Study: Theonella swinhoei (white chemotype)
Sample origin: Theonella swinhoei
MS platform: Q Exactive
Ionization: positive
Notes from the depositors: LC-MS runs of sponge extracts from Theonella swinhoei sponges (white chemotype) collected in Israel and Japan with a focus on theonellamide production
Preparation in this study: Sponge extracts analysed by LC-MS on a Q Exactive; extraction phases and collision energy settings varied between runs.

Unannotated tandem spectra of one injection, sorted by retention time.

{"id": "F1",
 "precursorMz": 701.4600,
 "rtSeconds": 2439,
 "ions": [[312.3257,999],[701.4601,509],[313.3288,163],[413.2649,66],[699.4813,49],[309.2034,33],[355.0691,29],[414.2690,27],[309.1301,26],[359.0277,22],[311.1641,21],[393.2970,19],[329.1778,17],[299.0610,15],[447.3452,14],[353.1269,14],[279.1599,14],[391.2831,13]]}

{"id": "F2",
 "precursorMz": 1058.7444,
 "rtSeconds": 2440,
 "ions": [[357.2083,999],[149.0234,426],[375.2188,287],[358.2113,226],[339.1970,189],[333.2484,70],[211.9765,70],[105.0339,59],[376.2222,58],[505.2243,58],[311.2942,48],[337.1801,44],[340.2002,40],[353.1274,40],[167.0340,38],[283.2624,37],[355.1942,37],[241.0017,34]]}

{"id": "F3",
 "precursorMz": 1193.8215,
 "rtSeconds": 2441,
 "ions": [[413.2658,999],[301.1407,480],[414.2691,252],[189.0158,154],[149.0233,144],[171.0052,111],[302.1438,79],[150.0266,43],[415.2719,20],[167.0341,14],[190.0187,11]]}

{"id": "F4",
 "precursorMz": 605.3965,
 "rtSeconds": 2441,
 "ions": [[353.1267,999],[335.1160,438],[241.0017,315],[222.9912,284],[149.0234,206],[354.1302,180],[371.0070,110],[336.1189,80],[371.1375,73],[483.1312,67],[195.0128,64],[317.1050,59],[197.0122,54],[309.1373,53],[465.2510,52],[447.2403,41],[204.9802,37],[355.1321,35]]}

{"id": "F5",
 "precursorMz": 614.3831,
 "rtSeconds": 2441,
 "ions": [[105.0339,999],[319.0109,484],[344.9901,375],[149.0233,354],[263.0573,300],[321.0068,219],[326.9790,216],[341.9935,188],[196.9741,185],[249.0417,175],[235.0263,163],[346.9866,157],[257.0102,154],[337.0205,152],[300.9998,147],[342.9909,138],[291.0887,120],[328.9753,113]]}

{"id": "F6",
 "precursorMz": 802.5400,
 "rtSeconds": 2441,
 "ions": [[413.2658,999],[301.1407,243],[414.2691,180],[353.1267,109],[335.1161,62],[483.1320,47],[595.2578,43],[302.1441,28],[707.3821,26],[371.0076,23],[354.1299,22],[222.9916,22],[577.3772,20],[447.2415,20],[465.2520,18],[241.0019,17],[596.2595,13],[484.1382,12]]}

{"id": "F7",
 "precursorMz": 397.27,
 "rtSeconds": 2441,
 "ions": [[296.2944,999],[151.0283,830],[152.0310,625],[150.0267,557],[149.0233,383],[341.3044,238],[153.0333,212],[341.2372,164],[395.3032,119],[353.1274,119],[342.2397,114],[241.0016,84],[133.0861,77],[222.9910,63],[395.2137,62],[335.1169,52],[123.1176,44],[354.1312,43]]}

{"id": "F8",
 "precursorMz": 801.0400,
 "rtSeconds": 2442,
 "ions": [[353.1269,999],[413.2657,776],[335.1159,599],[595.2568,529],[483.1321,381],[707.3798,290],[222.9917,258],[465.2516,234],[371.0082,231],[596.2615,212],[577.3772,211],[447.2402,189],[354.1307,181],[484.1351,137],[336.1190,134],[241.0014,132],[301.1405,132],[708.3864,123]]}

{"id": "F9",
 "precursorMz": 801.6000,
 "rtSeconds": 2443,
 "ions": [[413.2659,999],[301.1407,221],[353.1268,118],[335.1163,68],[595.2578,53],[483.1322,48],[707.3827,28],[222.9914,27],[596.2593,25],[577.3790,24],[447.2411,21],[371.0070,21],[354.1311,20],[241.0023,20],[465.2513,20],[484.1341,16],[708.3815,16],[336.1206,14]]}

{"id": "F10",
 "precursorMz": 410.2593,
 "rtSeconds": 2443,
 "ions": [[149.0234,999],[71.0863,173],[150.0266,125],[167.0338,78],[353.1271,24],[241.0018,17],[222.9911,15],[151.0284,14],[72.0896,13],[335.1166,11]]}

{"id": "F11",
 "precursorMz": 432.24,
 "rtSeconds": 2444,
 "ions": [[149.0233,999],[311.2939,249],[353.1281,214],[133.0859,189],[167.0339,101],[315.1463,91],[335.1151,89],[241.0020,88],[222.9910,74],[413.2652,37],[312.2973,36],[203.0220,31],[329.0509,31],[177.1129,26],[333.1571,26],[371.0081,24],[316.1501,23],[129.0548,23]]}

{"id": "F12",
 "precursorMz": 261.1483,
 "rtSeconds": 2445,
 "ions": [[149.0233,999],[71.0863,200],[57.0707,195],[150.0266,101],[101.0601,83],[111.0444,78],[129.0548,61],[121.0287,50],[65.0393,17],[241.0017,15],[72.0896,12],[58.0740,11],[222.9916,11],[83.0497,11]]}

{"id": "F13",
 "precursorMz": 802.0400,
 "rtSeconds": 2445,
 "ions": [[413.2658,999],[301.1408,218],[353.1268,130],[335.1163,75],[595.2570,61],[483.1310,53],[414.2688,33],[707.3794,27],[222.9913,27],[371.0077,23],[447.2416,22],[577.3773,20],[354.1309,20],[465.2526,18],[484.1368,17],[596.2616,15],[241.0015,12],[336.1208,12]]}

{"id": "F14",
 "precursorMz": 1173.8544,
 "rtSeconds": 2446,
 "ions": [[393.2971,999],[413.2658,657],[301.1407,291],[394.3006,240],[414.2691,177],[149.0233,166],[189.0160,82],[281.1720,68],[171.0053,59],[353.1268,51],[302.1440,47],[335.1162,32],[357.2079,27],[150.0267,27],[241.0017,24],[129.0549,23],[395.3029,23],[331.2156,22]]}

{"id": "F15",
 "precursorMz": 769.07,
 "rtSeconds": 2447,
 "ions": [[149.0233,999],[413.2659,241],[353.1268,150],[150.0266,138],[167.0339,125],[335.1161,85],[301.1407,79],[241.0017,37],[222.9911,33],[354.1299,26],[371.0070,25],[483.1321,25],[189.0160,19],[121.0286,17],[595.2583,17],[195.0128,16],[341.2368,16],[336.1194,16]]}

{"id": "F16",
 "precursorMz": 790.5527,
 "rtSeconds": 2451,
 "ions": [[149.0234,999],[353.1269,875],[335.1163,522],[315.1475,492],[357.2083,468],[333.1582,214],[222.9913,190],[241.0018,177],[483.1328,171],[354.1304,166],[371.0073,140],[505.2247,127],[339.1967,126],[203.0226,117],[375.2190,106],[595.2570,105],[427.2734,104],[447.2409,97]]}

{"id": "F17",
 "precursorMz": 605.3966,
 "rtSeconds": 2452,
 "ions": [[353.1268,999],[335.1160,516],[241.0018,305],[222.9912,284],[149.0233,206],[354.1301,198],[371.0071,121],[336.1193,95],[483.1324,81],[105.0339,68],[195.0125,67],[371.1366,66],[317.1045,65],[465.2514,58],[309.1371,56],[447.2407,52],[204.9806,47],[117.0912,45]]}

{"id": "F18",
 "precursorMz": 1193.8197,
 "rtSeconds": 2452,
 "ions": [[413.2659,999],[301.1407,469],[414.2690,255],[149.0233,167],[189.0157,134],[171.0052,103],[302.1440,74],[150.0267,54],[415.2723,23],[167.0339,20],[353.1265,13],[151.0282,13],[190.0189,11]]}

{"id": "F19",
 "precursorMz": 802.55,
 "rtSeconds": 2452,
 "ions": [[413.2660,999],[301.1407,221],[414.2685,210],[353.1268,41],[302.1440,28],[335.1161,28],[595.2576,19],[483.1320,17],[707.3824,14],[357.2081,10],[447.2410,10]]}

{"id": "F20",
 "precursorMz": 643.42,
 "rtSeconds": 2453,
 "ions": [[253.1408,999],[413.2660,825],[641.4580,625],[414.2692,231],[284.2945,229],[301.1407,168],[254.1440,127],[283.2594,59],[211.9764,56],[211.0939,54],[285.2987,50],[233.1748,44],[193.9661,40],[255.2319,34],[302.1439,32],[341.3036,31],[309.2782,31],[415.2734,31]]}

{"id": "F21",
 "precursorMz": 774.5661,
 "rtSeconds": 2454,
 "ions": [[149.0233,999],[315.1473,737],[414.2690,723],[413.2658,674],[353.1269,641],[333.1579,419],[335.1159,350],[301.1409,317],[427.2754,187],[302.1440,178],[203.0223,175],[575.2890,154],[415.2726,150],[463.1633,145],[357.2080,125],[316.1508,125],[241.0017,118],[222.9911,112]]}

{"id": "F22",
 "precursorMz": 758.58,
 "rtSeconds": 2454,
 "ions": [[315.1469,999],[241.1792,715],[575.2889,662],[687.4134,639],[259.1899,623],[333.1581,444],[463.1649,409],[427.2731,381],[353.1257,334],[688.4129,274],[351.0378,243],[576.2922,207],[335.1160,204],[557.4082,180],[595.2570,176],[483.1322,170],[316.1507,170],[445.2845,153]]}

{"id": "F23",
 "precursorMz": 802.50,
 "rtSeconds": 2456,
 "ions": [[413.2657,999],[301.1406,212],[414.2690,201],[302.1439,27],[353.1272,19],[357.2085,16],[335.1169,13]]}

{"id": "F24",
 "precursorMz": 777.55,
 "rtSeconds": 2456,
 "ions": [[241.1797,999],[259.1901,818],[279.1574,248],[371.3138,182],[315.1465,91],[393.2935,89],[413.2661,87],[242.1821,65],[260.1931,65],[460.2651,53],[316.1510,51],[333.1582,49],[457.1177,47],[319.0107,46],[258.7838,37]]}

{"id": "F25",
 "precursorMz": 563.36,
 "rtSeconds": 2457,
 "ions": [[543.3207,999],[315.1475,715],[203.0227,492],[333.1582,451],[413.2664,376],[544.3242,328],[282.2789,204],[221.0332,200],[341.2365,193],[173.0785,189],[185.0121,181],[310.3104,168],[171.0992,160],[361.2793,138],[235.9767,129],[353.1268,127],[316.1513,121],[414.2695,119]]}

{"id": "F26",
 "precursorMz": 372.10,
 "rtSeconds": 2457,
 "ions": [[129.0547,999],[111.0444,719],[147.0650,144],[130.0580,76],[112.0477,54],[285.0086,26],[148.0686,12]]}

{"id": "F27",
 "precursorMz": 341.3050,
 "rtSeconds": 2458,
 "ions": [[57.0707,999],[71.0863,847],[85.1017,575],[95.0860,448],[240.2321,349],[57.0343,337],[83.0861,298],[97.1018,270],[69.0706,261],[81.0706,253],[109.1016,215],[67.0549,148],[341.3053,127],[123.1170,84],[55.0551,78],[111.1172,69],[89.0603,67],[103.0757,60]]}

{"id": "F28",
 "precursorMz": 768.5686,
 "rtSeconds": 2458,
 "ions": [[149.0233,999],[413.2659,235],[150.0267,140],[167.0339,130],[353.1267,97],[301.1407,70],[335.1164,57],[222.9909,25],[241.0016,24],[341.3049,22],[202.9850,19],[168.0370,17],[151.0280,17],[483.1318,17],[357.2084,16],[354.1299,16],[341.2373,15],[121.0284,15]]}

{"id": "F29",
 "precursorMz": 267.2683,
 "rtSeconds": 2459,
 "ions": [[57.0707,999],[71.0863,858],[95.0861,577],[81.0705,387],[69.0706,296],[85.1018,274],[67.0550,273],[203.0226,273],[83.0861,256],[109.1015,228],[84.9603,198],[97.1017,198],[116.1437,158],[55.0551,127],[221.0330,121],[241.0016,121],[98.9847,113],[185.0123,101]]}

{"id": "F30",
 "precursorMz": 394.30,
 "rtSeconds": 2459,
 "ions": [[149.0234,999],[150.0267,561],[151.0283,70],[394.3012,59],[167.0339,54],[168.0368,30],[281.1718,16],[341.2361,15],[121.0288,12]]}
